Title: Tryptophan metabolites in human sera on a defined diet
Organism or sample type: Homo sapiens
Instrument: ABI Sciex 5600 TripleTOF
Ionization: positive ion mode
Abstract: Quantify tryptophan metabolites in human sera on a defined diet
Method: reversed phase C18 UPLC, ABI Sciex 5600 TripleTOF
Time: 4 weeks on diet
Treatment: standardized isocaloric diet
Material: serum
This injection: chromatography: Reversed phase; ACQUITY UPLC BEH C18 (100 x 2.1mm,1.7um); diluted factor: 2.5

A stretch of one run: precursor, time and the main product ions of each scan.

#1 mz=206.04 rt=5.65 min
ProductMz	72.90	118.89	160.00
INTENSITY	100	18	21

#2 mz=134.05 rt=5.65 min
ProductMz	57.90	74.90
INTENSITY	100	93

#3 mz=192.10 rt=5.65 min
ProductMz	72.90	79.02	99.97	100.88	192.01
INTENSITY	45	10	47	100	32

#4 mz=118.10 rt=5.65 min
ProductMz	55.91	57.90	58.04	58.91	59.04	59.89	59.90	71.90	72.90	76.89	118.03
INTENSITY	35	30	100	3	3	8	24	20	37	35	27

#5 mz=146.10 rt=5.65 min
ProductMz	55.91	56.92	59.90	60.91	72.90	72.91
INTENSITY	76	18	100	30	25	8

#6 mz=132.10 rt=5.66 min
ProductMz	55.91	62.90	62.95	71.90	72.90	73.90	90.86
INTENSITY	48	3	6	7	100	37	11

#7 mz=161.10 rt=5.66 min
ProductMz	51.00	55.91	56.94	73.89	74.90	84.92	97.91	103.00	115.90
INTENSITY	19	14	51	23	43	100	18	9	29

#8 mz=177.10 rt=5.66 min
ProductMz	55.91	56.91	71.89	72.90	73.91	73.91	89.90	90.90	91.01	94.85	96.91	113.91	114.91	116.87	117.88	117.89	128.88	133.01	148.95	158.89
INTENSITY	83	10	22	100	3	5	24	3	3	7	54	4	12	8	28	4	10	8	27	5

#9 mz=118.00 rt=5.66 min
ProductMz	55.91	55.91	56.91	57.91	58.04	58.91	59.05	59.90	71.89	72.90	76.90	118.03	118.04
INTENSITY	46	12	22	2	88	17	7	39	32	100	22	10	26

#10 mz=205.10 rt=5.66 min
ProductMz	55.91	72.90	96.92	100.90	145.86	148.95
INTENSITY	24	35	24	16	59	100

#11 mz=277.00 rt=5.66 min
ProductMz	172.78
INTENSITY	100

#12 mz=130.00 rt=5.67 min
ProductMz	55.90	55.91	70.90	77.00	84.00	88.94
INTENSITY	13	44	42	15	100	16
